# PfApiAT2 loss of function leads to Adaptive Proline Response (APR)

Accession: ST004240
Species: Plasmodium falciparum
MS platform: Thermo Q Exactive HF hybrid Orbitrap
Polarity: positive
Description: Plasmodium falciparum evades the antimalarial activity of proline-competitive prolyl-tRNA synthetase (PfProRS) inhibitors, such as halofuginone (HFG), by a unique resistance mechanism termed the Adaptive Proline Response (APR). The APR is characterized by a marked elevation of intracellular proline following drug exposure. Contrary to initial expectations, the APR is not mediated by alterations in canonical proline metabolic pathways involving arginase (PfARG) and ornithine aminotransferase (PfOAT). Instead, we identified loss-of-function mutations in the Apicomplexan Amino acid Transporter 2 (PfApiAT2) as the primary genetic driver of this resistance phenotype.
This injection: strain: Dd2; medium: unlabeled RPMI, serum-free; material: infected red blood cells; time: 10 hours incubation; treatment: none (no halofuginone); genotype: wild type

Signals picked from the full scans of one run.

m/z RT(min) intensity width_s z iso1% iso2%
291.092 7.55 4.7e5 4 1 18 -
130.159 7.56 3.2e6 2 - - -
247.128 7.56 2.0e6 4 1 14 -
298.024 7.56 1.0e6 3 1 7 -
72.081 7.56 3.3e6 4 1 4 -
229.154 7.56 7.4e5 3 1 12 -
125.130 7.56 3.0e5 4 - - -
214.079 7.57 2.5e5 7 - - -
214.099 7.57 2.3e5 7 - - -
238.087 7.58 4.1e5 3 - - -
306.074 7.58 2.2e6 4 - - -
232.917 7.58 1.6e6 6 - - -
254.899 7.58 7.6e5 6 - - -
322.886 7.58 5.3e5 5 - - -
171.103 7.58 3.6e5 3 - - -
371.035 7.58 3.3e5 5 - - -
137.046 7.58 3.0e5 4 - - -
508.376 7.58 2.8e5 4 1 29 -
186.232 7.58 2.6e5 6 - - -
390.873 7.58 2.4e5 4 - - -
104.107 7.58 8.6e5 7 1 6 -
219.134 7.58 3.9e5 3 1 14 -
186.213 7.58 2.8e5 4 - - -
157.097 7.58 2.6e5 4 - - -
385.198 7.58 2.5e5 3 - - -
300.904 7.59 5.0e5 5 - - -
184.108 7.59 2.7e5 3 - - -
530.358 7.59 2.5e5 2 - - -
80.131 7.60 2.8e6 2 - - -
374.857 7.60 2.7e5 5 - - -
147.076 7.60 2.6e5 9 - - -
306.870 7.60 3.7e5 4 - - -
349.054 7.61 3.7e5 6 1 18 -
172.094 7.61 2.7e5 9 - - -
102.091 7.61 2.6e5 18 - - -
284.888 7.61 1.1e6 4 - - -
124.938 7.61 7.6e5 6 - - -
114.092 7.61 2.7e5 15 - - -
230.140 7.62 3.5e5 12 1 19 -
80.948 7.62 2.4e5 2 - - -
83.060 7.62 7.6e5 4 - - -
262.906 7.62 1.7e6 4 - - -
202.216 7.62 1.5e6 12 - - -
211.105 7.62 6.7e5 3 1 12 -
124.087 7.62 6.4e5 9 - - -
233.087 7.62 3.1e5 4 1 16 -
189.123 7.63 3.2e6 3 1 9 -
72.081 7.63 1.3e6 5 - - -
144.982 7.63 1.0e6 13 - - -
382.865 7.63 5.0e5 4 - - -
146.980 7.63 5.0e5 12 - - -
132.102 7.63 4.4e5 13 1 9 -
86.060 7.63 9.7e5 1 - - -
131.162 7.64 3.9e5 13 - - -
110.097 7.64 3.0e5 4 - - -
160.022 7.64 2.7e5 25 - - -
87.044 7.64 2.0e6 1 - - -
186.213 7.64 3.7e5 8 - - -
186.228 7.64 3.2e5 6 - - -
102.128 7.65 3.1e6 2 - - -
760.583 7.65 4.9e5 2 1 60 -
188.228 7.65 3.7e5 14 - - -
107.070 7.65 2.8e5 13 - - -
703.573 7.65 2.7e5 1 - - -
118.123 7.66 7.2e5 4 - - -
83.060 7.66 7.0e5 4 - - -
494.360 7.66 3.9e5 3 1 38 -
106.086 7.66 3.3e5 3 - - -
229.154 7.66 3.1e5 4 1 12 -
798.539 7.66 3.1e5 3 1 46 -
164.128 7.66 3.1e5 11 - - -
86.060 7.66 3.6e6 3 1 5 -
148.060 7.66 2.6e6 1 - - -
148.034 7.66 7.6e5 2 - - -
278.880 7.66 4.9e5 3 - - -
300.862 7.66 3.3e5 3 - - -
532.316 7.67 5.9e5 2 1 28 -
248.891 7.67 5.1e5 3 - - -
180.904 7.67 3.0e6 3 - - -
544.337 7.67 3.2e5 2 1 31 -
186.215 7.67 3.1e5 7 - - -
102.128 7.68 2.5e6 4 - - -
158.922 7.68 2.0e6 3 - - -
560.310 7.68 1.8e6 2 1 27 7
242.925 7.68 1.3e6 2 1 5 6
522.355 7.68 1.0e6 3 1 28 -
552.262 7.68 7.1e5 2 1 23 43
164.008 7.68 6.9e5 2 - - -
192.024 7.68 3.9e5 3 - - -
174.938 7.68 3.9e5 2 - - -
514.305 7.68 3.8e5 3 1 26 -
316.836 7.68 3.0e5 2 - - -
80.948 7.68 2.6e5 2 - - -
124.923 7.68 2.2e6 1 - - -
179.982 7.68 9.6e5 2 1 5 17
106.951 7.68 5.8e5 3 - - -
264.865 7.68 5.7e5 2 - - -
294.854 7.68 3.3e5 2 - - -
130.050 7.69 1.9e6 2 - - -
258.899 7.69 1.8e6 3 1 3 14
198.876 7.69 5.5e5 3 - - -
348.826 7.69 3.0e5 2 - - -
518.300 7.69 1.0e6 5 1 28 -
480.344 7.69 6.2e5 4 1 29 -
280.839 7.70 7.6e5 3 - - -
229.980 7.70 2.7e5 8 - - -
342.860 7.70 2.9e5 3 - - -
176.894 7.70 7.8e5 8 - - -
364.800 7.70 5.9e5 8 - - -
448.761 7.70 3.0e5 7 - - -
190.912 7.71 2.5e6 8 - - -
214.850 7.71 2.0e6 7 - - -
112.896 7.71 8.0e5 5 - - -
104.107 7.71 1.3e6 4 - - -
102.055 7.71 8.5e5 2 - - -
192.910 7.71 3.6e5 8 - - -
442.795 7.72 1.1e6 6 1 8 -
358.834 7.72 1.1e6 6 1 5 -
526.757 7.72 1.1e6 5 1 8 46
296.812 7.72 1.0e6 6 - - -
334.160 7.72 4.4e5 5 1 18 -
546.727 7.72 3.0e5 4 - - -
298.810 7.72 2.9e5 5 - - -
694.678 7.72 2.6e5 3 - - -
380.774 7.72 8.6e5 5 1 5 39
126.921 7.72 3.8e5 6 - - -
464.735 7.72 3.3e5 4 - - -
710.652 7.72 2.6e5 3 - - -
542.731 7.73 2.1e6 4 1 8 52
374.808 7.73 1.0e6 4 1 6 39
84.044 7.73 9.4e5 2 - - -
294.843 7.73 5.7e5 4 - - -
372.116 7.73 5.1e5 4 1 11 -
626.691 7.73 3.9e5 4 - - -
610.717 7.73 3.5e5 5 - - -
458.769 7.73 2.2e6 4 1 6 44
497.838 7.73 4.8e5 4 - - -
435.816 7.73 2.7e5 4 - - -
410.072 7.73 2.4e5 3 - - -
252.045 7.74 2.2e6 5 1 12 -
513.812 7.74 9.8e5 3 1 12 43
597.773 7.74 8.6e5 3 1 12 56
397.860 7.74 5.5e5 4 - - -
210.882 7.74 3.6e5 4 - - -
415.874 7.74 2.3e5 4 - - -
102.055 7.74 1.4e6 2 - - -
429.850 7.74 1.1e6 3 1 8 33
446.936 7.74 4.7e5 3 1 20 31
444.793 7.74 4.2e5 5 - - -
484.892 7.74 3.5e5 2 - - -
681.733 7.74 3.3e5 3 - - -
359.904 7.74 2.8e5 4 - - -
329.915 7.75 2.0e6 4 1 8 21
84.044 7.75 1.3e6 2 1 6 -
104.107 7.75 1.1e6 1 1 7 -
413.876 7.75 6.2e5 4 - - -
581.799 7.75 4.8e5 4 1 16 45
408.980 7.75 3.5e5 3 - - -
245.954 7.75 2.9e6 4 1 7 14
207.998 7.75 2.4e6 5 1 6 8
562.326 7.75 6.3e5 4 1 33 9
201.089 7.75 4.4e5 10 1 11 -
313.941 7.75 4.4e5 6 - - -
499.836 7.75 2.5e5 4 - - -
122.929 7.76 3.9e5 5 - - -
114.893 7.76 3.2e5 5 - - -
524.370 7.76 3.3e5 4 1 32 -
552.162 7.76 2.8e5 3 - - -
514.206 7.76 4.7e5 3 1 24 -
195.977 7.77 1.3e6 4 1 5 17
360.832 7.77 3.0e5 6 - - -
538.246 7.77 2.8e5 3 1 30 42
476.250 7.77 9.3e5 3 1 30 -
120.066 7.77 7.5e5 3 1 7 -
426.821 7.78 4.4e5 8 - - -
72.081 7.78 3.7e5 2 - - -
510.783 7.78 3.7e5 7 - - -
180.003 7.79 3.1e5 5 - - -
504.284 7.80 9.4e5 4 1 25 7
466.328 7.80 6.9e5 4 1 27 -
186.212 7.80 3.4e5 2 - - -
264.844 7.80 2.4e5 4 - - -
291.050 7.80 2.4e5 3 - - -
112.896 7.80 9.9e5 2 - - -
106.050 7.80 7.6e5 2 - - -
253.094 7.80 4.1e5 3 - - -
181.961 7.81 1.4e6 4 - - -
142.948 7.82 5.2e5 2 - - -
90.977 7.82 3.5e5 2 - - -
165.987 7.82 5.8e5 4 - - -
72.081 7.82 4.6e5 3 - - -
264.865 7.82 3.3e5 5 - - -
348.826 7.82 2.3e5 5 - - -
258.899 7.83 1.7e6 7 1 4 15
242.925 7.83 1.5e6 2 - - -
180.904 7.83 1.4e6 9 - - -
146.165 7.83 1.2e6 5 1 9 -
226.951 7.83 7.0e5 1 - - -
174.938 7.83 3.9e5 4 - - -
186.213 7.83 3.1e5 4 - - -
